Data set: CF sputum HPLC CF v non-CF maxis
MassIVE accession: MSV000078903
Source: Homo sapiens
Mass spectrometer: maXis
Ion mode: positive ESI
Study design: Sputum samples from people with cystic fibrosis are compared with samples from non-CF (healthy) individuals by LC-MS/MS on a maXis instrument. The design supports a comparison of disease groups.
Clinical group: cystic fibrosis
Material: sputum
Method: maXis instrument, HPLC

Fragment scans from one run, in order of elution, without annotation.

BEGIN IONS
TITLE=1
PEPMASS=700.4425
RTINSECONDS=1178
118.087 375
200.139 181
201.124 238
215.143 210
229.118 999
242.150 963
341.220 373
342.202 994
355.238 225
359.230 795
387.133 476
470.259 706
472.309 199
583.346 173
END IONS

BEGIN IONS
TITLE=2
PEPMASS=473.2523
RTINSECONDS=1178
120.081 184
121.085 51
129.103 46
169.133 49
201.122 59
215.139 999
216.142 180
223.142 51
229.158 60
231.110 174
233.165 44
251.144 35
265.123 34
362.168 64
END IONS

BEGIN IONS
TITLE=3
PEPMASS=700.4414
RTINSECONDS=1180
101.071 213
118.088 184
201.123 280
229.118 999
231.171 189
242.151 836
243.151 169
263.139 198
341.219 263
342.204 536
343.205 206
359.228 463
470.260 402
471.269 349
END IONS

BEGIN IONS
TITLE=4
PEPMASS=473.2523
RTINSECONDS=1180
120.081 252
159.095 49
169.133 102
186.091 76
201.121 78
215.139 999
216.141 189
227.065 49
229.154 135
231.114 307
232.118 78
286.075 51
362.170 78
471.191 49
END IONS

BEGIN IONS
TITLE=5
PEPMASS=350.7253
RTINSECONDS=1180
101.070 131
118.086 180
131.117 310
141.105 120
156.096 116
197.126 213
201.121 860
202.123 135
203.125 161
229.117 999
242.151 281
297.189 131
324.189 127
342.198 202
END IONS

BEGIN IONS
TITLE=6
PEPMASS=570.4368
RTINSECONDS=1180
120.082 95
141.102 127
185.166 284
199.180 460
200.186 193
213.159 423
227.176 999
228.179 206
229.116 125
231.170 206
266.113 99
326.245 216
336.143 95
340.259 421
END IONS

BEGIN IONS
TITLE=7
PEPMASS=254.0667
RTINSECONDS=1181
92.049 93
93.056 163
99.056 73
107.061 164
108.044 999
109.049 161
121.076 49
146.070 98
147.080 142
156.013 178
157.014 61
160.086 152
160.118 49
229.051 51
END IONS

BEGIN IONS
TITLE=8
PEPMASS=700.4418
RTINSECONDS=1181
201.124 198
214.154 142
229.117 999
230.119 148
242.150 716
341.218 252
342.202 792
355.234 162
359.229 539
376.185 150
387.139 118
470.262 688
471.266 192
555.363 124
END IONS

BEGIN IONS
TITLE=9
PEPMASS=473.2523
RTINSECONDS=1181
120.080 221
121.083 47
166.084 59
169.136 62
197.129 58
199.072 63
201.122 77
215.139 999
216.143 157
229.154 143
231.113 177
243.136 47
322.181 48
362.168 82
END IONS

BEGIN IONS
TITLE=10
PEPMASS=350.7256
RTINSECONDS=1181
118.087 220
131.119 222
183.116 123
197.129 106
201.124 999
202.130 150
225.120 67
229.118 532
230.119 102
242.150 301
269.182 106
324.187 67
342.137 67
342.200 83
END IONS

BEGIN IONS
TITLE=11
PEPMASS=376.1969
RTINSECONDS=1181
103.054 97
107.046 44
118.084 79
120.080 999
121.084 95
128.018 45
155.125 44
166.085 112
183.113 154
184.113 92
186.089 79
206.129 47
231.112 216
266.120 74
END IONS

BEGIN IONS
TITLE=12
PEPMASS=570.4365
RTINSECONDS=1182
120.082 211
159.094 137
173.128 148
185.165 313
199.179 633
200.181 139
213.160 283
214.161 151
227.175 999
228.180 102
231.171 123
340.257 376
341.263 141
344.260 134
END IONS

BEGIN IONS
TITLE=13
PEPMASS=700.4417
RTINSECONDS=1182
118.086 136
201.124 322
229.118 999
230.123 243
242.150 719
243.153 200
341.218 178
342.202 739
343.206 198
355.232 138
359.228 468
360.231 136
470.260 529
471.261 133
END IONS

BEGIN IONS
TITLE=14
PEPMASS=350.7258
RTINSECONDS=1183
101.071 73
118.086 338
141.106 77
156.102 89
196.144 77
197.128 222
199.179 87
201.124 999
202.126 117
214.158 145
229.118 574
242.147 324
314.211 105
342.202 93
END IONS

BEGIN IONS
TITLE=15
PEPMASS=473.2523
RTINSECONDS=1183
120.080 312
169.134 57
199.184 69
215.138 999
216.143 184
217.140 92
228.141 54
229.152 62
231.110 119
232.114 88
303.110 95
312.106 80
317.124 66
362.164 147
END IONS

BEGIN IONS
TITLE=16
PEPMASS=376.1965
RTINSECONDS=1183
84.051 78
103.054 78
118.088 149
120.081 999
121.084 92
156.118 63
157.101 68
166.087 146
167.088 63
183.111 136
186.092 68
211.146 84
231.112 107
371.127 73
END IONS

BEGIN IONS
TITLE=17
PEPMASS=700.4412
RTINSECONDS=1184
118.086 146
201.123 192
225.126 170
229.118 999
242.149 784
263.137 159
314.208 265
341.219 218
342.202 814
355.233 176
359.229 671
470.262 751
471.261 168
583.341 152
END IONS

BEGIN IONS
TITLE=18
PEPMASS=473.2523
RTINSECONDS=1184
116.068 73
120.080 346
121.085 120
138.048 69
159.091 92
188.070 86
197.127 67
201.122 105
215.139 999
216.141 195
229.155 97
231.112 219
362.170 69
471.218 77
END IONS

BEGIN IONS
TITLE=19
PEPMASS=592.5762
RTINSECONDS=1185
104.053 290
110.070 191
120.079 244
172.113 183
173.130 156
177.085 286
201.122 282
215.140 309
217.138 999
219.139 195
231.098 214
245.130 439
337.107 183
500.304 214
END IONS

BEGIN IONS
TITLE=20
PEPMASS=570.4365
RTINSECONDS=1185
120.080 170
136.076 186
185.165 356
199.179 757
213.159 426
215.141 145
217.080 139
227.175 999
228.179 248
231.168 184
321.128 200
326.239 145
340.256 470
350.161 159
END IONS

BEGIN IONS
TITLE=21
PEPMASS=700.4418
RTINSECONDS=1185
101.070 153
118.087 156
201.124 350
214.155 160
229.117 999
242.150 689
263.137 140
341.218 249
342.203 689
343.203 196
359.228 323
360.237 202
470.259 552
471.259 151
END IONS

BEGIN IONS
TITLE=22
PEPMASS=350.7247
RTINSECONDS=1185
118.085 351
131.119 97
141.102 81
197.129 111
201.122 999
202.122 201
214.154 92
225.125 88
229.117 531
230.122 120
242.150 240
325.193 88
342.198 305
343.205 83
END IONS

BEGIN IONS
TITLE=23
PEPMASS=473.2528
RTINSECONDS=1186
120.080 226
132.103 135
159.111 87
169.131 144
197.128 91
199.072 202
215.139 999
216.143 123
227.064 161
231.113 433
232.116 106
271.070 79
294.145 104
362.164 128
END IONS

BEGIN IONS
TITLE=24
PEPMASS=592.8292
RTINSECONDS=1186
104.053 189
120.080 319
129.102 302
166.086 214
172.117 168
177.086 525
201.121 214
203.103 210
217.137 999
218.135 164
231.101 273
245.131 390
268.142 185
337.104 243
END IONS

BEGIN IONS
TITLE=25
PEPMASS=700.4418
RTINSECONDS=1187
120.082 155
129.103 129
201.124 318
229.118 923
230.118 157
242.150 999
263.138 274
341.216 157
342.203 735
343.206 157
355.232 175
359.229 608
470.260 443
584.351 141
END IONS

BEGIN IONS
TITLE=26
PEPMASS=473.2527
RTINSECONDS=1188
120.081 626
129.103 108
132.104 180
159.091 98
169.133 163
197.128 163
199.070 112
201.122 173
203.145 98
215.138 999
216.144 115
227.071 102
231.113 291
362.164 207
END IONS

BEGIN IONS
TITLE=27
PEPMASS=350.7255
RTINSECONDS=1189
101.070 187
118.088 349
131.117 266
156.104 214
166.087 169
198.136 138
201.123 999
202.124 325
229.118 771
230.121 273
242.150 525
244.200 145
269.183 149
297.174 249
END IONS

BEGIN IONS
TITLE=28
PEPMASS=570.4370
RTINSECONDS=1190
120.081 62
132.100 42
185.165 400
199.180 621
200.183 78
213.160 414
214.164 57
227.176 999
228.178 166
231.170 238
295.234 49
321.130 89
340.260 430
341.263 143
END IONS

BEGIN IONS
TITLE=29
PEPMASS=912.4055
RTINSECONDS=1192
231.173 222
284.165 196
318.199 124
371.195 143
415.254 999
416.254 207
426.198 204
473.239 124
502.288 320
503.289 185
547.298 124
555.242 124
556.251 128
566.210 117
END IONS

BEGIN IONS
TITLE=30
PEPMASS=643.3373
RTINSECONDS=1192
115.087 220
120.079 104
158.091 116
159.092 200
188.071 192
205.095 309
283.142 210
284.169 106
309.115 185
318.180 275
326.146 999
327.150 166
394.209 125
439.234 220
END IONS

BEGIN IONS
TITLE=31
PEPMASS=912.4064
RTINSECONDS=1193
167.083 77
204.088 119
217.130 75
229.153 87
231.169 139
266.148 73
415.255 999
416.258 260
417.254 81
426.194 129
502.286 302
555.243 125
631.324 83
769.328 133
END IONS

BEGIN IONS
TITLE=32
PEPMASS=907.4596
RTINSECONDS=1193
120.083 86
132.101 79
187.107 86
227.172 86
231.170 237
281.112 79
371.188 126
415.252 999
441.321 83
502.290 244
555.248 108
769.324 83
838.555 93
905.088 90
END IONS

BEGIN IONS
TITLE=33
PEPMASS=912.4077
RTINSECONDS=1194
187.106 48
229.160 41
231.171 153
254.116 59
256.160 55
266.152 72
415.256 999
416.259 277
426.202 86
502.285 288
503.291 94
670.267 85
769.338 68
770.329 49
END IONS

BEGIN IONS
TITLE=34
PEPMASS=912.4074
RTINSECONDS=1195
185.089 49
231.170 210
232.175 68
256.164 68
266.154 114
415.255 999
416.259 248
426.195 70
502.288 399
503.290 106
504.289 73
555.238 149
670.258 53
769.341 77
END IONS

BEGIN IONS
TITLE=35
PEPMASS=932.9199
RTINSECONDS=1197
245.185 305
246.189 153
280.163 111
298.176 99
300.197 182
313.185 99
372.131 99
429.142 103
429.271 999
430.268 326
463.306 103
516.301 322
518.307 107
796.352 132
END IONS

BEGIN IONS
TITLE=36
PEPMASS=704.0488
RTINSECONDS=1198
174.087 314
202.083 999
203.139 244
215.137 471
229.155 330
263.141 285
331.139 442
349.151 561
376.186 549
377.186 272
441.269 433
448.218 277
490.269 281
517.315 347
END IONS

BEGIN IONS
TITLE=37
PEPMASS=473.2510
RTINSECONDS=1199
120.081 228
121.084 45
141.067 32
166.083 39
169.135 75
186.091 70
215.138 999
216.143 190
217.147 39
231.113 231
232.116 41
241.095 48
362.172 41
471.209 40
END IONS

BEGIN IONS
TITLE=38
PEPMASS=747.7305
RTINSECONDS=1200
187.107 152
215.138 148
246.090 999
247.090 169
263.135 164
333.121 456
410.245 210
438.233 164
446.270 148
495.220 312
510.367 234
517.311 181
580.262 173
581.402 177
END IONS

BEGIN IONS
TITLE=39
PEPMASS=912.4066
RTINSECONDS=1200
205.117 90
231.170 180
232.170 98
244.091 77
284.160 129
415.255 999
416.257 214
418.209 77
426.196 124
449.228 106
502.290 278
555.251 129
631.329 77
769.333 82
END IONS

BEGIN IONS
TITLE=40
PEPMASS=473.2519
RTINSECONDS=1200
103.052 29
120.080 299
132.083 28
169.134 81
186.091 24
213.129 32
215.139 999
216.142 102
231.112 208
232.114 45
247.092 28
259.108 25
356.168 27
362.168 75
END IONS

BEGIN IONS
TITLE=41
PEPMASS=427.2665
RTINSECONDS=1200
120.081 151
129.065 127
130.066 216
132.102 735
133.106 151
155.083 100
157.132 583
185.130 213
197.129 999
198.126 96
203.140 398
225.124 179
231.108 117
356.145 106
END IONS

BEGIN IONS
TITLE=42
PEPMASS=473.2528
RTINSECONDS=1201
103.054 21
120.080 208
121.086 26
129.101 26
169.133 56
185.163 21
215.139 999
216.143 102
231.112 230
232.116 43
259.106 21
263.135 23
363.166 22
471.218 24
END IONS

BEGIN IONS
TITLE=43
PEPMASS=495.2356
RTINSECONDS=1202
120.081 115
138.055 133
166.092 69
237.120 122
238.122 97
253.094 93
267.113 64
281.087 86
299.099 160
300.099 75
362.253 62
395.171 62
396.152 999
397.156 330
END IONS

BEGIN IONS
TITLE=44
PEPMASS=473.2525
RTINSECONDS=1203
120.081 198
169.135 62
186.090 33
197.126 23
215.139 999
216.142 139
217.140 22
231.113 231
232.117 34
362.166 44
END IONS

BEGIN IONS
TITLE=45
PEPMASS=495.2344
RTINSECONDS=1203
120.082 91
138.052 83
237.123 120
267.130 57
281.088 74
299.100 172
300.098 63
334.151 51
338.186 59
378.141 123
396.152 999
397.157 217
449.210 52
493.223 65
END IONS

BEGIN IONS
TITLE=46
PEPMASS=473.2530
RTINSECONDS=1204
120.081 163
121.082 62
166.085 20
169.133 94
186.091 30
215.139 999
216.143 118
231.112 233
232.114 32
362.167 34
END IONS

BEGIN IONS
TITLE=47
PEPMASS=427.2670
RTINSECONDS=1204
110.072 100
120.083 195
129.067 107
132.102 999
141.064 119
157.133 387
197.129 968
198.131 149
201.142 100
203.139 283
207.121 107
215.143 126
270.121 115
297.278 103
END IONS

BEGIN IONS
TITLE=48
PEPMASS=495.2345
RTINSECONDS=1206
138.053 145
197.133 75
237.118 230
276.040 88
281.093 108
299.100 284
300.090 83
378.138 103
380.138 83
396.150 999
396.317 72
397.157 199
398.157 93
449.219 72
END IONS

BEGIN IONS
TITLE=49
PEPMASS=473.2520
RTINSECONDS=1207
120.081 181
129.099 36
147.118 21
169.134 64
173.129 32
184.064 27
210.113 23
215.139 999
216.142 121
231.113 175
232.120 41
328.136 23
344.164 23
362.170 83
END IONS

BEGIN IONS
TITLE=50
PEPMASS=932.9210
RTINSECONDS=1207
221.097 92
245.184 361
246.186 81
272.121 81
298.175 120
300.195 92
332.214 81
383.188 85
429.269 999
430.274 276
516.296 500
517.319 138
544.230 124
571.316 89
END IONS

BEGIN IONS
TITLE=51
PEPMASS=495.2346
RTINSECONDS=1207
114.054 84
120.081 138
138.097 84
141.102 95
237.120 226
239.165 95
299.105 172
336.103 91
357.180 88
366.130 84
378.144 118
380.169 98
396.152 999
397.159 155
END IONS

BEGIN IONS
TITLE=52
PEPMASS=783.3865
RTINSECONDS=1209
120.080 112
183.149 410
205.097 107
211.144 319
318.181 135
369.140 614
415.235 999
416.239 293
466.193 387
467.199 170
551.281 222
552.286 100
579.280 153
580.279 132
END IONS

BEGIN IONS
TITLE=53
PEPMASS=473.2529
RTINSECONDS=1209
103.054 63
120.082 276
156.084 58
158.097 45
169.129 117
185.112 45
199.145 45
215.139 999
216.142 209
231.113 353
251.132 47
263.147 69
362.171 177
363.172 65
END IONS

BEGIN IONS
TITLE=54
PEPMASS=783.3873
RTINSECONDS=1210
120.082 84
159.091 112
183.150 393
211.144 304
369.139 311
378.202 89
415.233 999
416.237 237
438.197 112
466.194 322
467.199 152
551.282 262
552.292 110
579.272 124
END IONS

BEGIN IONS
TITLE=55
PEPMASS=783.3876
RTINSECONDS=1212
120.082 102
183.148 395
184.152 92
187.106 207
211.146 223
229.152 118
369.141 789
370.147 242
415.234 999
416.235 156
438.203 108
466.190 347
551.286 188
579.271 328
END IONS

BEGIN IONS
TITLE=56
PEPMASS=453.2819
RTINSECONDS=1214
106.048 113
120.080 135
130.066 161
169.133 101
183.153 188
197.096 109
197.128 237
225.119 124
229.155 999
230.159 184
246.087 124
266.205 113
366.110 105
394.179 113
END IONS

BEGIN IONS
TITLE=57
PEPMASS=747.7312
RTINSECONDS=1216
120.078 138
246.092 146
284.195 353
333.126 158
350.202 175
397.279 426
410.236 244
440.202 154
468.315 199
510.366 999
511.365 158
551.266 154
581.402 337
582.409 211
END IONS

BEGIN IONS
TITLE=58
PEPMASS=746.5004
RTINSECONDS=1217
104.052 197
185.128 248
284.196 755
285.198 197
298.214 128
339.172 126
369.285 193
397.279 999
398.284 246
468.315 159
482.367 220
510.363 413
511.369 218
581.402 167
END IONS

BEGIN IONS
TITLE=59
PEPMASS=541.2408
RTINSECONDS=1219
110.070 308
120.080 445
132.102 126
136.075 177
159.092 576
166.087 203
235.067 168
263.064 520
274.105 148
281.076 380
301.151 420
410.142 120
428.145 999
429.148 303
END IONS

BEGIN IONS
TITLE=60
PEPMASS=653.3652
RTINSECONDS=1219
132.101 237
212.103 243
231.171 237
246.091 200
359.174 398
440.286 267
442.268 531
443.266 216
458.245 216
472.259 635
473.256 270
571.325 999
572.332 389
622.349 228
END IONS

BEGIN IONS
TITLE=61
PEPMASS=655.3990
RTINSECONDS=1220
132.101 275
212.104 252
227.173 255
231.167 284
233.129 288
246.089 317
359.175 679
440.288 375
442.268 598
472.258 977
543.331 427
554.301 340
571.327 999
572.327 349
END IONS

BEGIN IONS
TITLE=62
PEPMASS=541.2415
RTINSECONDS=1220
120.082 462
129.102 274
132.100 199
159.090 725
187.088 248
233.165 267
261.161 173
263.064 353
281.074 274
301.150 526
318.177 188
385.143 267
428.143 999
429.143 582
END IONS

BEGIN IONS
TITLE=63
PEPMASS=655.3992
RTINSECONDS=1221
231.170 169
243.134 215
246.090 618
325.188 200
359.175 750
440.285 270
442.267 480
443.268 230
458.246 184
472.257 664
509.275 181
510.280 181
571.327 999
572.331 191
END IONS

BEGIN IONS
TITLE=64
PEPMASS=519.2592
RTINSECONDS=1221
103.055 59
120.081 999
121.084 89
132.101 90
159.095 36
167.082 59
195.076 39
213.085 85
229.153 45
231.115 44
233.162 38
241.081 161
279.169 245
280.170 64
END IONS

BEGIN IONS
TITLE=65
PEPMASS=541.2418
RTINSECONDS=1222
120.081 639
129.104 170
132.101 174
159.092 999
166.085 236
187.087 187
198.126 174
204.113 178
233.163 253
263.066 336
284.100 174
301.154 348
428.141 559
429.146 187
END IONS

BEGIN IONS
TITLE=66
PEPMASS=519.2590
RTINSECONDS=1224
120.081 999
121.087 191
129.104 91
154.081 83
176.061 68
195.080 91
199.178 100
216.120 68
234.174 71
235.118 74
241.080 97
248.099 71
262.777 68
279.171 188
END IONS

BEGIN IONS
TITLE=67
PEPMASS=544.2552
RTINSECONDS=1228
129.102 176
132.106 76
136.076 74
159.092 999
187.086 207
188.089 115
217.134 115
227.071 84
272.174 92
284.105 98
301.153 223
302.161 82
318.185 84
385.151 199
END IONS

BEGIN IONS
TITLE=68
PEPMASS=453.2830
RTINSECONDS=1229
121.087 46
129.969 44
141.068 46
169.124 48
183.113 50
183.148 102
189.082 42
197.130 371
198.133 75
208.112 46
225.125 73
229.154 999
230.157 85
252.259 44
END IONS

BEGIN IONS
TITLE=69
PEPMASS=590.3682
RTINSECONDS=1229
104.051 138
172.112 138
201.124 344
229.118 476
229.156 176
230.122 141
298.173 112
325.192 118
342.201 999
343.214 188
441.267 376
442.263 288
443.263 170
509.269 126
END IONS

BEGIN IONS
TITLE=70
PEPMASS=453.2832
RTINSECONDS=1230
116.070 40
120.079 47
129.067 45
132.104 45
141.067 31
183.147 91
197.129 247
209.062 30
229.154 999
230.157 143
234.055 31
250.104 30
254.113 30
381.086 31
END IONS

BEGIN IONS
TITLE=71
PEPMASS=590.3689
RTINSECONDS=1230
118.085 206
201.122 267
212.100 235
213.161 239
229.118 457
231.168 186
325.188 222
337.110 230
342.202 999
343.204 368
397.206 190
413.275 271
441.273 291
442.274 332
END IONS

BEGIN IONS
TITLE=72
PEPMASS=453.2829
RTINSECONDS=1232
119.054 26
121.083 26
141.067 37
155.082 37
183.148 100
197.127 259
198.130 34
225.124 56
229.155 999
230.159 118
236.104 30
239.142 29
324.187 33
437.200 27
END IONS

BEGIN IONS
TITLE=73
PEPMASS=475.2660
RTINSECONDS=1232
120.080 128
121.087 89
138.051 87
185.093 101
244.088 75
251.136 123
265.119 140
265.158 85
266.117 69
344.156 87
362.169 999
363.167 137
364.185 160
378.205 98
END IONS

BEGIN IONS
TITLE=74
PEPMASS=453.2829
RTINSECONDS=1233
120.082 41
129.073 39
141.065 63
155.166 30
159.091 37
183.150 43
197.129 239
198.132 33
215.096 30
229.109 33
229.155 999
230.158 135
231.162 39
239.144 53
END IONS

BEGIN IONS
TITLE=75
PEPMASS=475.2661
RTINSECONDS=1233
124.992 90
136.079 136
138.052 211
166.121 98
183.070 90
251.134 204
265.116 140
283.202 136
344.164 121
362.168 999
363.169 324
364.188 132
378.199 121
386.449 94
END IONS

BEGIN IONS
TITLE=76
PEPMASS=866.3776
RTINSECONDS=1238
120.078 129
227.103 999
229.156 187
374.169 380
375.174 129
425.168 126
526.218 119
536.192 122
539.251 342
540.252 187
554.208 725
555.209 287
674.281 122
701.270 206
END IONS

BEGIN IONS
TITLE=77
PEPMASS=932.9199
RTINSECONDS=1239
245.186 130
253.123 52
270.177 71
332.219 67
339.163 78
429.272 999
430.277 231
431.282 84
451.266 52
516.301 359
517.307 138
577.329 52
582.254 123
697.272 80
END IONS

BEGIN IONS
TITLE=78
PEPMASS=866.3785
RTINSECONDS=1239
201.091 153
227.102 999
229.152 138
313.157 247
328.153 157
346.175 146
374.172 299
425.167 337
457.260 142
539.249 513
540.262 138
554.209 445
555.212 310
701.275 258
END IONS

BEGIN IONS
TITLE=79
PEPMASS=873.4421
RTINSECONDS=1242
185.127 152
219.077 168
256.166 163
373.244 255
388.098 323
389.103 185
473.188 283
501.182 724
502.192 342
572.217 743
573.219 188
643.257 999
644.250 303
645.251 180
END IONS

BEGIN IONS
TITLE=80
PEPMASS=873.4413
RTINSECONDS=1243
231.170 118
256.166 189
361.191 118
373.245 170
388.099 309
473.185 157
501.185 673
502.183 174
572.219 962
573.223 327
643.258 999
644.256 340
756.341 231
757.346 120
END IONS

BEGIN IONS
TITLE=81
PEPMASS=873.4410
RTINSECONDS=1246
256.168 113
345.194 91
346.192 82
373.241 227
388.099 287
473.186 216
501.180 556
502.187 165
572.220 819
573.224 396
643.254 999
644.257 265
756.340 225
757.339 122
END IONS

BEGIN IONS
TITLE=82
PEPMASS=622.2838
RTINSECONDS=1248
132.102 999
133.102 188
157.098 132
167.081 172
185.089 373
198.086 122
199.184 125
226.081 169
245.185 207
254.116 332
277.040 122
280.164 125
311.170 254
408.185 141
END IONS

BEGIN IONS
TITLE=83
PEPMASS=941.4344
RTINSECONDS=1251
245.186 273
280.163 82
339.163 89
429.271 999
430.274 280
431.273 87
516.302 521
517.308 217
518.308 104
645.343 101
774.381 89
796.341 200
796.351 140
797.359 84
END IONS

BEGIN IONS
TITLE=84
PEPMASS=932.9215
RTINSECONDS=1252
245.187 252
246.194 79
272.130 54
332.218 59
339.168 54
429.271 999
430.274 222
431.284 113
453.202 57
516.300 435
517.297 71
582.248 86
645.347 57
796.344 127
END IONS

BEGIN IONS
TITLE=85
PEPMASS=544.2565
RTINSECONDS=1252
130.065 53
132.081 59
132.102 54
144.082 42
159.092 999
160.093 92
187.086 194
227.068 69
301.156 156
318.181 42
367.139 39
385.150 99
395.131 98
413.144 49
END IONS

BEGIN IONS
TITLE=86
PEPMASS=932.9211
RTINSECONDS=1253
103.054 70
225.192 67
245.186 209
298.173 100
373.182 103
429.271 999
430.275 296
431.274 204
516.300 407
517.061 70
517.316 126
582.252 190
645.333 81
796.349 78
END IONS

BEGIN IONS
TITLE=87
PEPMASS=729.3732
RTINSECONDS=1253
120.081 149
159.079 113
175.089 172
187.072 999
201.084 191
203.083 208
219.097 249
230.077 130
258.107 238
276.118 443
329.142 210
347.163 141
373.185 149
402.207 113
END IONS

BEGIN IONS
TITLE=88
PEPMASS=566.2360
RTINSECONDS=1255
120.082 113
129.105 116
212.138 124
227.078 180
238.118 98
249.049 252
267.060 259
302.164 109
340.163 530
341.161 338
435.128 192
439.168 113
453.137 999
454.145 131
END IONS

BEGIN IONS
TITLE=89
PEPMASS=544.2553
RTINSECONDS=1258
110.072 79
130.065 108
132.101 87
143.121 87
159.091 999
160.094 148
173.125 90
187.086 223
201.126 83
301.153 260
302.159 119
318.183 90
385.155 148
395.136 89
END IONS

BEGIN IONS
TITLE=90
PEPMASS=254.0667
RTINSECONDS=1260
92.051 282
93.056 234
99.056 114
105.071 93
107.011 78
107.057 111
108.044 999
108.105 75
145.063 69
145.099 69
146.073 210
147.079 108
157.014 75
160.089 120
END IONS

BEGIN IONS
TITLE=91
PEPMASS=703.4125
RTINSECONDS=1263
102.055 175
132.102 431
185.167 259
213.161 236
215.137 954
243.133 999
244.138 175
245.132 223
261.143 511
262.153 153
342.198 233
374.229 300
458.238 252
486.239 198
END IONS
